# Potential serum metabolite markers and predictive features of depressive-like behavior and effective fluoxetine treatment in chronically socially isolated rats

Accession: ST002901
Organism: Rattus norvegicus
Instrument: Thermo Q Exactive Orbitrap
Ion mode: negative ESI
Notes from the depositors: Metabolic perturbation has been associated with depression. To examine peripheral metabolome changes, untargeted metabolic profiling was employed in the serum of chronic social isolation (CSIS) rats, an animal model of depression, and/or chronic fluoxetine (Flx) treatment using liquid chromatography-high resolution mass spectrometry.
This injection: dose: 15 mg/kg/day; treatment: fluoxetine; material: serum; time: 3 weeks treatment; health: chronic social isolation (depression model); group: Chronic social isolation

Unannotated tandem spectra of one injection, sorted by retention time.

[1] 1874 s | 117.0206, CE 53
m/z (Th) | Relative [%]
---: | ---:
99.9267 | 100.00
73.0297 | 27.17
91.9753 | 19.51

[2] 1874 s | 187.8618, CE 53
m/z (Th) | Relative [%]
---: | ---:
91.9772 | 100.00
108.0234 | 71.14
143.9169 | 58.74
73.7504 | 50.93

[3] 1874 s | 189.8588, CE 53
m/z (Th) | Relative [%]
---: | ---:
143.8662 | 100.00
163.4948 | 72.90
88.9266 | 64.89
68.7369 | 58.25
105.0226 | 58.01
52.3169 | 54.64
54.4127 | 54.35
72.2652 | 54.30

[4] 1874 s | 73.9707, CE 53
m/z (Th) | Relative [%]
---: | ---:
54.5453 | 100.00
58.1400 | 81.79
56.5819 | 79.15
71.6671 | 77.64
56.8883 | 77.25
53.3395 | 75.54

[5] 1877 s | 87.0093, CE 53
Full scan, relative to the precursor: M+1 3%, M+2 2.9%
m/z (Th) | Relative [%]
---: | ---:
87.0091 | 100.00
83.6995 | 92.09
75.8764 | 80.08
59.9462 | 77.44
66.2366 | 76.86

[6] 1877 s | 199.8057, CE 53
m/z (Th) | Relative [%]
---: | ---:
123.2388 | 100.00
156.9622 | 96.44
116.5825 | 96.14
108.7044 | 94.04
116.0203 | 91.94
60.0828 | 86.43
72.5884 | 84.77

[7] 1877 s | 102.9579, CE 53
m/z (Th) | Relative [%]
---: | ---:
90.7010 | 100.00
75.2801 | 98.39
62.5115 | 92.33
56.4991 | 90.48
63.3286 | 89.89
50.3184 | 71.14

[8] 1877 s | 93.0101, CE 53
m/z (Th) | Relative [%]
---: | ---:
93.0104 | 100.00
50.0064 | 69.48
75.4558 | 63.67
55.3409 | 61.04
52.7657 | 60.89

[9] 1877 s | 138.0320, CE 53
m/z (Th) | Relative [%]
---: | ---:
91.9751 | 100.00
102.0340 | 68.70
65.6040 | 62.70
72.4379 | 60.55
63.7589 | 59.57
60.5105 | 52.73

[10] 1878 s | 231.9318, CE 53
m/z (Th) | Relative [%]
---: | ---:
91.9747 | 100.00
131.9391 | 86.33
74.6583 | 83.40
136.3003 | 79.88
98.4262 | 79.15
71.2197 | 76.27
67.7689 | 75.98
62.8592 | 70.31
59.8170 | 69.53
56.1237 | 69.19
56.0944 | 66.75

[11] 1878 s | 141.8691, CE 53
m/z (Th) | Relative [%]
---: | ---:
134.0645 | 100.00
85.3408 | 88.48
79.9840 | 87.30
53.5945 | 83.20
84.0341 | 82.52
58.2271 | 79.20
58.5327 | 76.27
59.3572 | 74.66
53.5669 | 69.29

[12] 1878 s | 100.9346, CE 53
m/z (Th) | Relative [%]
---: | ---:
74.4878 | 100.00
62.5395 | 95.45
66.0554 | 93.53
70.8173 | 85.00

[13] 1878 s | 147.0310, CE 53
m/z (Th) | Relative [%]
---: | ---:
61.9882 | 100.00
70.4883 | 2.80
83.2111 | 2.72
73.1640 | 2.67
77.8241 | 2.37

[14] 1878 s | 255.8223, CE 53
m/z (Th) | Relative [%]
---: | ---:
107.5004 | 100.00
203.6442 | 91.31
100.0781 | 88.04
236.1077 | 82.91
56.2022 | 74.76
83.4262 | 74.07

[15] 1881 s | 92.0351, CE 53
m/z (Th) | Relative [%]
---: | ---:
92.0352 | 100.00
68.9881 | 25.85
84.8674 | 23.00
77.9669 | 22.88
56.0258 | 19.89

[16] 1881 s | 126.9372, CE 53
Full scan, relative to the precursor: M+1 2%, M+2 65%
m/z (Th) | Relative [%]
---: | ---:
82.9466 | 100.00
123.9654 | 34.13
54.2789 | 32.01
58.1813 | 29.86
118.9363 | 29.83
60.2629 | 27.17
52.6809 | 26.32

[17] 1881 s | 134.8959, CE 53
m/z (Th) | Relative [%]
---: | ---:
134.8960 | 100.00
99.9268 | 51.74
129.9911 | 24.41
58.0229 | 23.02

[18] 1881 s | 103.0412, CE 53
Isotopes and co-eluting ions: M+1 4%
m/z (Th) | Relative [%]
---: | ---:
75.1497 | 100.00
62.5542 | 87.06
56.6023 | 84.08
86.1255 | 83.30
67.8191 | 76.86
67.4493 | 76.76
62.9909 | 76.27

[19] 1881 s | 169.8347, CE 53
m/z (Th) | Relative [%]
---: | ---:
134.8666 | 100.00
132.8689 | 33.94
119.5700 | 29.20
102.4271 | 29.00
63.6478 | 28.78
69.6056 | 26.73
71.4110 | 25.42
73.4209 | 24.63
78.5571 | 24.17
55.3963 | 21.73

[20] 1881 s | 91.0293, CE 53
m/z (Th) | Relative [%]
---: | ---:
72.9977 | 100.00
80.2336 | 91.46
56.7757 | 88.18
85.1420 | 87.06

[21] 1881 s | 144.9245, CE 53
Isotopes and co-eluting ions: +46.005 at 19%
m/z (Th) | Relative [%]
---: | ---:
126.1111 | 100.00
72.0875 | 85.50
142.3097 | 83.11
72.1599 | 71.19
106.5020 | 71.04
80.0882 | 69.48
73.1841 | 69.29
61.5527 | 67.38
57.4949 | 64.75

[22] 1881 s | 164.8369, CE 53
m/z (Th) | Relative [%]
---: | ---:
162.6993 | 100.00
104.6479 | 93.75
127.7510 | 93.41
102.5982 | 92.77
85.6651 | 86.28
134.4435 | 86.08
78.5414 | 81.64
58.6373 | 80.62
84.5274 | 79.98

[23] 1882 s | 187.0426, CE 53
m/z (Th) | Relative [%]
---: | ---:
115.0218 | 100.00
102.9712 | 77.64
112.8679 | 60.45
51.9591 | 53.17

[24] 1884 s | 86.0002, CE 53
m/z (Th) | Relative [%]
---: | ---:
86.0001 | 100.00
84.4997 | 21.78
60.2024 | 19.24

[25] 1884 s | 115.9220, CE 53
m/z (Th) | Relative [%]
---: | ---:
93.6298 | 100.00
91.5656 | 85.45
79.4174 | 85.21
52.3449 | 82.67
78.4490 | 82.28
51.8099 | 75.44
51.8481 | 71.73

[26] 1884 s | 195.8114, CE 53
m/z (Th) | Relative [%]
---: | ---:
160.8435 | 100.00
195.8119 | 37.72
84.9910 | 25.73
194.2097 | 24.39
59.9730 | 20.96

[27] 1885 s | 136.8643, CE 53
m/z (Th) | Relative [%]
---: | ---:
136.8639 | 100.00
72.4626 | 61.18
81.8116 | 59.77
74.4917 | 57.86
52.2333 | 55.71

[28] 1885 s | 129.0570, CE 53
m/z (Th) | Relative [%]
---: | ---:
113.3222 | 100.00
119.5520 | 90.62
84.9436 | 89.60
120.3889 | 83.35
86.5748 | 78.81
80.3675 | 78.03
51.7151 | 77.73

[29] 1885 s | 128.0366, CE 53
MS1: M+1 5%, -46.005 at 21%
m/z (Th) | Relative [%]
---: | ---:
128.0368 | 100.00
106.8567 | 90.33
90.0560 | 85.35
97.0878 | 76.27
103.9643 | 74.27
82.0911 | 73.97
68.9274 | 69.34
103.8755 | 66.99
105.0096 | 66.65
79.8757 | 66.31
85.0222 | 60.74
56.0336 | 59.96
59.9457 | 58.79
103.0670 | 56.35

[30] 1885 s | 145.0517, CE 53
m/z (Th) | Relative [%]
---: | ---:
91.9765 | 100.00
87.9455 | 66.46
62.3299 | 64.60
61.8277 | 64.11
50.8517 | 55.22

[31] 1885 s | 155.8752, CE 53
m/z (Th) | Relative [%]
---: | ---:
57.9756 | 100.00
113.7484 | 94.82

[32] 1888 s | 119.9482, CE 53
m/z (Th) | Relative [%]
---: | ---:
61.9882 | 100.00
111.3825 | 7.57
106.6563 | 6.35
67.3798 | 6.09

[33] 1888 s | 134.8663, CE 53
m/z (Th) | Relative [%]
---: | ---:
134.8667 | 100.00
99.9270 | 25.10
63.4978 | 13.67
90.3931 | 13.44
83.6282 | 13.43
99.2165 | 13.27
67.5888 | 11.39
78.3573 | 11.25
55.6873 | 10.39

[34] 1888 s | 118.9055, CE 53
m/z (Th) | Relative [%]
---: | ---:
54.4740 | 100.00
81.5890 | 96.09
88.4851 | 88.09
67.5546 | 87.65
60.5094 | 85.74
77.9119 | 85.40
64.4139 | 82.13
67.5892 | 78.42

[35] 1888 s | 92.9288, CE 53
m/z (Th) | Relative [%]
---: | ---:
92.9288 | 100.00
65.0144 | 81.30
79.9831 | 51.66

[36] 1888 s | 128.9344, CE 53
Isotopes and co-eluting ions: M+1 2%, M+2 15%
m/z (Th) | Relative [%]
---: | ---:
84.9438 | 100.00
95.9395 | 71.39
62.8437 | 67.97
90.5119 | 64.06
55.0571 | 58.40
60.6737 | 58.35

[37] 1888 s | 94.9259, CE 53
m/z (Th) | Relative [%]
---: | ---:
94.9264 | 100.00
77.2160 | 80.13
79.1404 | 75.15
81.3768 | 74.61
54.0691 | 73.29
60.6796 | 71.14
68.9264 | 71.14
70.5209 | 68.51

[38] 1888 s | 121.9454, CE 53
m/z (Th) | Relative [%]
---: | ---:
61.9882 | 100.00
63.5796 | 13.53
62.8589 | 13.23
52.4092 | 12.78
50.1134 | 12.65
53.5135 | 10.80

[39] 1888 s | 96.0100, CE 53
m/z (Th) | Relative [%]
---: | ---:
68.0142 | 100.00
50.0032 | 99.71
89.3295 | 89.11
82.7690 | 88.77
55.2063 | 61.43
56.7797 | 61.08
54.1137 | 52.93

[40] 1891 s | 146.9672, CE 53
m/z (Th) | Relative [%]
---: | ---:
61.9883 | 100.00
73.5912 | 2.47
105.7666 | 2.39
53.5815 | 2.33
71.0099 | 2.22
59.4184 | 2.14
51.0048 | 2.10

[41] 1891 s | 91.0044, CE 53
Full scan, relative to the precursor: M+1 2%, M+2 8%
m/z (Th) | Relative [%]
---: | ---:
54.2596 | 100.00
69.6643 | 96.78
50.5067 | 86.57

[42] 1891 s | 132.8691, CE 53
m/z (Th) | Relative [%]
---: | ---:
132.8690 | 100.00
95.2674 | 11.82
56.8143 | 9.68

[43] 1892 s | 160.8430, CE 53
m/z (Th) | Relative [%]
---: | ---:
160.8434 | 100.00
134.4200 | 35.69
106.1806 | 34.06

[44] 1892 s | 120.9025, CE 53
m/z (Th) | Relative [%]
---: | ---:
60.2369 | 100.00
73.2334 | 81.88
73.0324 | 77.64
75.7306 | 75.05
65.2567 | 70.95
55.5449 | 70.61
53.6324 | 68.46
54.0593 | 63.72

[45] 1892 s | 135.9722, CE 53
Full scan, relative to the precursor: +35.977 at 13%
m/z (Th) | Relative [%]
---: | ---:
135.9724 | 100.00
91.9749 | 89.70
111.9099 | 68.07
83.0767 | 64.45

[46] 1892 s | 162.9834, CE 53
m/z (Th) | Relative [%]
---: | ---:
90.9112 | 100.00
137.0183 | 95.73
76.9637 | 94.89
137.0396 | 94.34
110.0303 | 92.01
69.8957 | 91.18
114.9058 | 80.36

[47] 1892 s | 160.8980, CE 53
m/z (Th) | Relative [%]
---: | ---:
151.0156 | 100.00
129.6997 | 97.26
116.3682 | 95.82
64.5075 | 91.56
93.6424 | 91.18
70.1516 | 88.21
59.6425 | 87.76
75.8323 | 87.22
85.7773 | 82.36

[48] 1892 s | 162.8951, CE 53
m/z (Th) | Relative [%]
---: | ---:
100.9214 | 100.00
64.0483 | 93.75
70.8972 | 88.87

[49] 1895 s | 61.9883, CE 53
m/z (Th) | Relative [%]
---: | ---:
61.9883 | 100.00

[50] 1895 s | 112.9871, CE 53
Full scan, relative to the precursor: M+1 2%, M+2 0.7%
m/z (Th) | Relative [%]
---: | ---:
68.9957 | 100.00
78.4814 | 15.83
68.2263 | 14.37
64.8950 | 13.71
55.1623 | 11.60

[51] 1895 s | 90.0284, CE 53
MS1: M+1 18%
m/z (Th) | Relative [%]
---: | ---:
90.0286 | 100.00
77.7190 | 31.37
51.9724 | 29.98
61.9932 | 29.81
86.2061 | 27.66
53.6538 | 24.18
56.8521 | 21.33

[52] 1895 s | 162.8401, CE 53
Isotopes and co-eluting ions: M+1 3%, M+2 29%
m/z (Th) | Relative [%]
---: | ---:
162.8404 | 100.00
61.9882 | 51.37
101.2632 | 49.76
154.8521 | 46.61
51.0854 | 46.07
101.8082 | 46.04

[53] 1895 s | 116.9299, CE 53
m/z (Th) | Relative [%]
---: | ---:
99.9268 | 100.00
116.9297 | 50.20
64.7231 | 17.21
80.4236 | 15.30
105.6552 | 14.83
57.3805 | 13.71

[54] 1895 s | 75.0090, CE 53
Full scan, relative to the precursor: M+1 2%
m/z (Th) | Relative [%]
---: | ---:
75.0090 | 100.00
54.1621 | 38.60
70.7166 | 37.11
72.5386 | 35.77
65.8725 | 35.13
50.0574 | 34.42

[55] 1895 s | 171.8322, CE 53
m/z (Th) | Relative [%]
---: | ---:
134.8659 | 100.00
59.1720 | 92.87
67.1725 | 86.33
156.4433 | 85.74
69.1053 | 81.54

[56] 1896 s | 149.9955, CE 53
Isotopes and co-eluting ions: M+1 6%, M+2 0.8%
m/z (Th) | Relative [%]
---: | ---:
95.0437 | 100.00
130.9944 | 87.21
65.5641 | 76.22
61.5026 | 74.80
51.6021 | 67.38

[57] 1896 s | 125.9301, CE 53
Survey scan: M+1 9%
m/z (Th) | Relative [%]
---: | ---:
97.9671 | 100.00
105.1453 | 99.84
84.4539 | 97.61
95.3205 | 96.68
72.5826 | 92.88
50.1896 | 91.52
77.3817 | 89.18

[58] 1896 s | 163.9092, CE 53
m/z (Th) | Relative [%]
---: | ---:
66.0098 | 100.00
72.8730 | 58.15
113.4535 | 56.93
60.1439 | 47.24
58.7182 | 46.73

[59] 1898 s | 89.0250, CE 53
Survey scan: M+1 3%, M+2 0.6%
m/z (Th) | Relative [%]
---: | ---:
89.0250 | 100.00
71.0139 | 3.55
87.0093 | 2.09
84.9409 | 0.78

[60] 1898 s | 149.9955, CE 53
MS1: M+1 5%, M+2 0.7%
m/z (Th) | Relative [%]
---: | ---:
149.9952 | 100.00
101.3076 | 70.65
67.1665 | 67.77
62.7639 | 62.55
65.3562 | 61.33
